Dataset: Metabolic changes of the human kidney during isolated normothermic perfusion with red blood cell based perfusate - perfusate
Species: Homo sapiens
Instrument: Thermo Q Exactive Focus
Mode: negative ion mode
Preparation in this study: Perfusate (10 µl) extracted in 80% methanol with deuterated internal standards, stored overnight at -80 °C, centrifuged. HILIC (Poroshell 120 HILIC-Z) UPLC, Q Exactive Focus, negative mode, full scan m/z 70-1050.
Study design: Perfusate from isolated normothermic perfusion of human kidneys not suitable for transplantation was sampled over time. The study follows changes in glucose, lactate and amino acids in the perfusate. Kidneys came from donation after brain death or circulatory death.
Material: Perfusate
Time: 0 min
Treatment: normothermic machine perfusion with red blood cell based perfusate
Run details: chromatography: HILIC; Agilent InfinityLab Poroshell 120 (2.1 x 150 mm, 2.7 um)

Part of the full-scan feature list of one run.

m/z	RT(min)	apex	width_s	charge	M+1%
269.248	22.87	6.3e4	116	-	-
214.859	22.87	3.5e4	68	-	-
101.981	22.87	3.3e4	53	-	-
241.217	22.88	1.2e5	125	1	20
206.163	22.89	3.0e4	99	-	-
160.061	22.89	3.0e4	226	-	-
146.966	22.89	2.6e5	57	-	-
151.051	22.89	1.5e5	136	-	-
253.217	22.89	1.2e5	115	1	19
189.139	22.89	9.1e4	135	-	-
175.124	22.89	5.9e4	129	-	-
357.937	22.89	4.8e4	62	-	-
137.072	22.89	4.8e4	125	-	-
209.129	22.89	3.8e4	90	-	-
282.252	22.90	3.2e4	86	-	-
85.999	22.91	8.8e4	115	-	-
140.986	22.91	4.8e4	17	-	-
192.078	22.91	3.7e4	98	-	-
132.900	22.92	5.8e4	102	-	-
333.131	22.93	3.1e4	82	-	-
160.954	22.95	6.9e4	126	-	-
217.854	22.95	7.1e4	81	-	-
123.056	22.96	2.1e5	133	-	-
84.009	22.97	1.1e5	158	-	-
83.033	22.98	1.1e5	163	-	-
169.834	22.98	8.0e4	106	-	-
96.977	22.98	1.1e5	4	-	-
210.088	23.00	1.3e5	116	-	-
101.061	23.01	9.2e4	196	-	-
125.900	23.01	3.2e4	3	-	-
96.977	23.14	3.2e4	5	-	-
96.977	23.17	3.2e4	2	-	-
96.977	23.21	3.6e4	3	-	-
322.055	23.45	1.2e5	38	-	-
324.051	23.45	4.4e4	33	1	12
96.977	23.50	4.5e4	19	-	-
133.066	23.58	1.5e5	17	1	9
272.883	23.58	4.7e4	20	-	-
357.937	23.58	4.0e4	22	-	-
339.926	23.58	3.0e4	20	-	-
81.046	23.60	5.6e4	33	1	8
232.924	23.61	3.8e4	4	-	-
154.947	23.61	3.6e4	18	-	-
217.854	23.62	1.7e5	17	1	4
174.956	23.62	1.2e5	2	-	-
316.889	23.62	4.4e4	19	1	29
147.946	23.62	3.3e4	20	-	-
394.867	23.62	3.2e4	19	-	-
404.014	23.62	1.5e5	18	1	20
294.831	23.62	1.4e5	17	1	29
214.859	23.62	7.0e4	17	-	-
160.935	23.62	5.2e4	19	-	-
158.939	23.62	5.0e4	19	-	-
123.902	23.62	4.8e4	20	-	-
316.778	23.62	3.9e4	11	1	32
218.852	23.62	3.7e4	18	-	-
101.061	23.79	5.9e4	23	-	-
149.108	23.80	1.6e5	41	1	10
137.024	23.80	1.2e5	3	1	8
109.040	23.80	8.9e4	19	-	-
76.970	23.80	7.1e4	43	-	-
197.060	23.80	6.7e4	3	-	-
138.013	23.80	6.3e4	27	-	-
96.977	23.80	6.2e4	17	-	-
86.025	23.80	5.0e4	4	-	-
151.051	23.80	4.5e4	33	-	-
115.076	23.80	4.0e4	18	-	-
106.041	23.80	3.5e4	6	-	-
84.009	23.80	3.4e4	23	-	-
151.040	23.81	1.7e5	3	1	7
229.050	23.81	1.4e5	4	1	13
83.025	23.81	8.4e4	10	-	-
123.056	23.81	6.6e4	21	-	-
397.108	23.81	4.5e4	4	1	31
149.060	23.81	3.8e4	3	-	-
227.071	23.81	3.4e4	3	-	-
136.891	23.82	2.5e5	17	-	-
305.081	23.82	2.0e5	4	1	20
114.934	23.82	1.8e5	18	-	-
219.175	23.82	1.5e5	41	-	-
187.051	23.82	1.3e5	43	1	11
118.927	23.82	1.2e5	18	-	-
135.895	23.82	8.9e4	17	-	-
114.936	23.82	7.0e4	5	-	-
87.045	23.82	6.5e4	9	-	-
132.900	23.82	4.6e4	17	-	-
289.086	23.82	4.3e4	4	1	20
381.113	23.82	3.9e4	3	1	29
243.066	23.82	3.7e4	3	-	-
123.988	23.82	3.2e4	19	-	-
101.981	23.82	3.1e4	19	-	-
85.999	23.82	1.5e5	6	-	-
201.906	23.82	1.2e5	16	-	-
434.051	23.82	3.5e4	5	-	-
162.913	23.84	2.6e5	4	1	9
115.921	23.84	1.4e5	3	-	-
159.919	23.84	1.1e5	4	-	-
163.912	23.84	6.1e4	4	-	-
257.939	23.84	5.8e4	5	-	-
281.983	23.84	5.7e4	4	-	-
162.940	23.84	3.5e4	4	-	-
250.892	23.84	2.9e4	4	-	-
111.020	23.85	1.7e5	2	-	-
243.899	23.85	1.5e5	5	-	-
244.897	23.85	1.1e5	5	-	-
284.958	23.85	9.4e4	3	-	-
245.894	23.85	5.9e4	5	-	-
177.908	23.85	4.8e4	3	-	-
166.014	23.85	4.1e4	4	-	-
232.924	23.86	5.3e4	3	-	-
212.075	24.46	1.5e5	2	-	-
248.973	24.46	1.2e5	2	-	-
255.233	24.46	4.1e4	2	-	-
212.075	24.61	1.0e5	3	1	12
248.973	24.61	4.8e4	3	-	-
